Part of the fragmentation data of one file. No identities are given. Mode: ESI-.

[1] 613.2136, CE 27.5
191.0190, 52
147.0289, 18
133.0496, 5
129.0182, 10
111.0076, 5
85.0282, 100
59.0125, 5
57.0332, 13

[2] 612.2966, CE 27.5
612.2949, 100
326.1759, 8
314.1760, 11
296.2310, 8
295.2267, 5
220.1335, 13
208.1337, 15
152.9948, 11
93.0333, 58
78.9578, 12

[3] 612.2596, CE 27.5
306.0766, 100
272.0888, 21
254.0779, 11
179.0457, 9
160.0065, 10
143.0453, 41
128.0343, 34
99.0552, 11
74.0234, 15
61.9870, 10

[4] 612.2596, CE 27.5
306.0766, 100
288.0660, 8
272.0891, 22
254.0778, 12
179.0457, 9
160.0065, 12
143.0454, 43
128.0344, 32
99.0553, 12
74.0235, 13

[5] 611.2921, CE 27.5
415.1463, 20
413.1400, 9
397.1354, 25
213.1491, 100
195.1384, 13
183.1384, 16
101.0233, 13
89.0232, 11
71.0125, 14
59.0125, 17

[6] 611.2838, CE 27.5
611.2835, 100
449.2307, 17
315.0492, 8
295.2276, 46
277.2177, 14
241.0116, 29
195.1385, 13
152.9949, 96
96.9685, 14
78.9578, 85

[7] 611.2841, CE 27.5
611.2834, 100
449.2308, 7
315.0487, 10
295.2279, 52
277.2175, 19
241.0118, 24
195.1382, 17
152.9950, 92
96.9685, 13
78.9578, 76

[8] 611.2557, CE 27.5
611.2550, 74
431.1919, 100
251.1285, 81
207.1383, 44
113.0232, 13
101.0231, 18
99.0440, 26
89.0231, 32
71.0125, 41
59.0125, 63

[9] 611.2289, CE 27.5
611.2272, 34
593.2181, 24
564.2097, 17
563.2076, 92
461.1605, 22
432.1537, 13
431.1501, 100
371.1288, 30
121.0285, 88
61.9871, 14

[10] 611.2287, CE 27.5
611.2285, 84
593.2176, 37
581.2181, 100
563.2073, 23
545.1963, 18
533.1965, 32
485.1776, 25
413.1393, 27
383.1290, 32
121.0285, 60

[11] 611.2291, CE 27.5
593.2184, 17
581.2186, 16
415.1461, 24
397.1353, 39
213.1491, 100
121.0284, 12
101.0233, 16
89.0232, 13
71.0125, 17
59.0126, 18

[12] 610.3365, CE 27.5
537.3013, 10
536.2994, 100
311.2228, 35
294.2155, 8
293.2121, 14
224.0686, 9
211.1334, 11
152.9949, 25
78.9578, 48
59.0125, 22

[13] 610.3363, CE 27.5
537.3026, 13
536.2997, 100
311.2227, 46
293.2126, 11
224.0688, 9
211.1334, 10
197.1181, 10
152.9951, 23
78.9578, 48
59.0126, 27

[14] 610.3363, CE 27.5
537.3020, 14
536.2995, 100
312.2270, 7
311.2229, 90
293.2127, 14
211.1335, 19
197.1175, 14
152.9949, 9
78.9579, 23
59.0125, 29

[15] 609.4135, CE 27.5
609.4178, 11
315.1939, 28
294.2151, 9
293.2121, 100
279.1166, 5
278.1133, 73
246.1231, 11
223.1334, 8
195.1384, 10
95.0490, 31

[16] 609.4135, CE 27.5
609.4139, 10
315.1939, 25
294.2153, 8
293.2122, 100
278.1135, 71
275.2009, 5
246.1234, 11
223.1336, 9
195.1384, 10
95.0490, 36

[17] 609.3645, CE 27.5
149.0599, 41
131.0493, 24
130.0415, 7
59.0125, 100

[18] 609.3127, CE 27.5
449.2750, 20
431.2646, 44
287.2229, 19
225.0068, 26
94.9796, 21
85.0283, 23
80.9639, 100
79.9561, 32
71.0126, 23
59.0125, 57

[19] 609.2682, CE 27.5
609.2681, 95
315.0487, 17
294.2145, 5
293.2123, 67
241.0116, 35
223.0010, 8
152.9949, 100
113.0961, 19
96.9685, 16
78.9578, 82

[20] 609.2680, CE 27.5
609.2683, 100
315.0490, 10
293.2123, 41
241.0118, 27
223.1337, 7
223.0003, 9
195.1388, 9
152.9950, 85
96.9684, 14
78.9578, 80

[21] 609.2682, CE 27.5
609.2675, 100
429.2050, 8
315.0483, 7
293.2120, 26
241.0114, 34
223.1332, 5
195.1385, 10
152.9948, 51
96.9684, 17
78.9577, 74

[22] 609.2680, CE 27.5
609.2674, 100
315.0479, 10
293.2123, 36
241.0117, 25
223.1338, 7
223.0006, 6
195.1375, 6
152.9949, 68
96.9685, 11
78.9577, 65

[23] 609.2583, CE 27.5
609.2581, 100
225.0068, 19
164.9854, 9
152.9852, 7
94.9796, 13
85.0282, 8
80.9639, 54
79.9560, 18
71.0125, 10
59.0125, 10

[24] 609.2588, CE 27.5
609.2582, 100
225.0070, 18
164.9853, 11
152.9852, 7
94.9796, 17
80.9639, 68
79.9560, 14
78.9845, 7
71.0125, 10
59.0125, 7

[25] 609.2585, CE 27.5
609.2569, 100
405.0974, 20
404.0901, 8
389.0670, 16
225.0070, 17
164.9855, 11
94.9796, 14
80.9639, 61
79.9561, 10
71.0125, 7

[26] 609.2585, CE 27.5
609.2575, 100
405.0983, 8
404.0901, 8
389.0664, 11
225.0070, 17
164.9854, 12
94.9796, 16
80.9639, 65
79.9560, 13
71.0125, 9

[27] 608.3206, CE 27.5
534.2837, 52
447.2147, 27
309.2070, 33
291.1964, 30
241.0114, 8
209.1178, 30
152.9949, 98
96.9683, 8
78.9578, 100
59.0125, 24

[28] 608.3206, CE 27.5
534.2835, 74
447.2150, 19
309.2068, 19
293.2129, 13
291.1964, 18
224.0688, 12
209.1177, 24
152.9949, 93
78.9578, 100
59.0126, 22

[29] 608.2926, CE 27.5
80.9639, 5
61.9870, 100

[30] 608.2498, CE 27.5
306.0766, 100
272.0886, 19
254.0781, 12
210.0880, 8
179.0455, 11
160.0066, 14
143.0453, 48
128.0343, 39
99.0553, 10
74.0235, 15

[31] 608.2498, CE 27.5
306.0765, 100
272.0889, 19
254.0780, 11
210.0879, 9
179.0454, 9
160.0065, 10
143.0453, 38
128.0343, 30
99.0552, 8
74.0235, 10

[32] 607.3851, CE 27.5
445.1993, 7
291.1966, 10
241.0121, 7
224.1367, 6
223.1335, 100
205.1229, 11
195.1386, 12
152.9950, 42
96.9685, 5
78.9578, 34

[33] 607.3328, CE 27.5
607.3332, 20
550.2950, 4
549.2914, 32
507.2805, 4
287.2227, 4
133.0496, 56
75.0074, 100
72.9918, 9
59.0125, 10

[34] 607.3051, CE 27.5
547.2252, 23
415.2162, 21
291.2334, 54
277.2174, 90
152.9951, 40
96.9589, 41
89.0230, 21
78.9576, 100
71.0125, 38
59.0125, 50

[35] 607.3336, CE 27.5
607.3331, 20
550.2950, 5
549.2911, 30
507.2808, 3
287.2227, 4
133.0496, 60
75.0074, 100
72.9918, 9
59.0125, 10

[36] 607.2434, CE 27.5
607.2431, 100
534.2861, 7
225.0071, 17
164.9857, 10
148.9904, 6
96.9589, 14
94.9797, 16
80.9640, 62
79.9561, 15
71.0126, 7

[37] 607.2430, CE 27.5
607.2431, 100
225.0069, 14
164.9854, 12
148.9905, 6
134.9746, 5
94.9796, 17
80.9639, 74
79.9560, 16
78.9846, 7
71.0125, 8

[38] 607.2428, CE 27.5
607.2429, 100
225.0070, 19
164.9854, 11
152.9853, 7
122.9747, 6
94.9796, 17
80.9639, 75
79.9560, 15
78.9846, 6
71.0125, 8

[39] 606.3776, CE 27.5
606.3779, 13
452.2782, 4
255.2325, 38
172.1054, 3
171.1018, 100
78.9577, 17

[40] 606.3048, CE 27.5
532.2682, 100
307.1920, 13
235.1335, 19
185.1178, 19
125.0962, 14
121.0649, 25
97.0647, 19
78.9578, 41
65.0384, 22
59.0125, 21

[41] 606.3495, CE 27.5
562.3603, 24
326.2704, 28
324.2543, 25
119.0340, 18
101.0233, 29
98.0236, 17
89.0232, 51
88.9868, 100
71.0126, 29
59.0125, 49

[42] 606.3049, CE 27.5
606.2999, 6
474.2629, 17
277.2173, 29
196.0375, 5
152.9950, 9
89.0232, 28
88.9868, 100
88.0028, 5
78.9578, 16
60.9918, 14

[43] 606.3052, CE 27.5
532.2679, 100
307.1915, 38
235.1335, 35
185.1175, 34
125.0962, 24
121.0648, 39
97.0647, 28
78.9578, 18
65.0384, 28
59.0125, 22

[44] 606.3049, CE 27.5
532.2680, 100
307.1916, 51
289.1811, 54
245.1907, 18
213.1492, 21
209.1178, 55
152.9949, 38
96.9589, 14
78.9578, 60
59.0125, 50

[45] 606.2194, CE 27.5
606.2194, 16
352.1045, 3
299.0195, 5
285.0403, 8
270.0168, 4
241.0140, 5
208.0606, 3
147.0653, 100
75.0074, 17
72.9918, 20

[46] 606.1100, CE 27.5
562.1193, 100
452.0825, 78
426.1042, 71
357.0491, 50
340.0465, 32
340.0092, 44
230.0085, 52
204.0295, 97
191.0207, 28
177.0183, 96

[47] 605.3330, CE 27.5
123.0441, 65
95.0490, 3
59.0125, 100

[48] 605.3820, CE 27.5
605.3823, 28
313.1785, 24
292.2001, 7
291.1965, 100
273.1860, 8
247.2065, 13
244.1076, 7
165.1276, 27
93.0333, 5

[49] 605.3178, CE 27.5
501.3063, 60
309.2067, 20
113.0234, 25
101.0232, 35
96.9588, 37
89.0232, 25
85.0282, 50
75.0075, 18
71.0125, 60
59.0125, 100

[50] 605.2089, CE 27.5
338.1172, 8
337.1139, 100
295.1031, 16
119.0339, 20
113.0233, 19
101.0232, 27
89.0231, 55
85.0282, 10
71.0125, 53
59.0125, 70

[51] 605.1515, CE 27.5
443.1136, 15
355.1030, 11
281.0664, 8
205.0499, 12
193.0498, 78
178.0262, 12
161.0234, 100
149.0597, 15
134.0363, 39
133.0285, 27

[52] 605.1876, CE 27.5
443.1181, 18
339.1235, 69
327.1236, 100
324.0995, 22
312.1000, 24
309.0781, 36
297.0770, 33
193.0498, 42
134.0362, 22
85.0282, 32

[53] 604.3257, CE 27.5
604.3257, 26
474.2616, 3
326.1010, 18
277.2172, 18
152.9949, 100
96.9684, 5
78.9578, 44

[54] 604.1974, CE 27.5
604.1949, 13
306.0765, 100
272.0889, 30
254.0781, 20
179.0455, 13
160.0065, 15
143.0453, 52
128.0343, 41
99.0552, 17
74.0235, 17

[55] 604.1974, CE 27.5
306.0766, 100
272.0890, 20
254.0783, 13
179.0455, 10
160.0065, 14
143.0453, 45
128.0343, 35
99.0550, 12
74.0235, 15
58.0286, 10

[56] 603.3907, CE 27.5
603.3904, 49
313.1292, 8
290.2573, 9
289.2538, 100
169.0862, 5
113.0234, 4
101.0233, 8
89.0231, 5
71.0125, 20
59.0125, 10

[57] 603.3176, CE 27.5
423.2541, 100
405.2437, 70
365.2123, 100
147.0443, 48
119.0341, 25
113.0234, 16
101.0232, 30
89.0232, 45
71.0126, 56
59.0125, 71

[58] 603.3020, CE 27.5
307.1914, 72
290.1844, 9
289.1810, 100
253.0928, 33
245.1906, 14
209.1176, 18
101.0232, 12
85.0283, 12
71.0127, 11
59.0125, 37

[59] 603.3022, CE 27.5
307.1915, 100
289.1808, 100
253.0926, 40
245.1906, 20
209.1175, 28
191.1432, 11
101.0232, 13
89.0231, 10
71.0125, 13
59.0125, 42

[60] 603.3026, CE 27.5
307.1915, 89
289.1809, 100
253.0928, 42
245.1907, 16
209.1175, 28
191.1436, 9
163.1121, 10
101.0232, 11
71.0126, 10
59.0125, 49

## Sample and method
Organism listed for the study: Cucurbita moschata
Acquired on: Q Exactive
Dataset: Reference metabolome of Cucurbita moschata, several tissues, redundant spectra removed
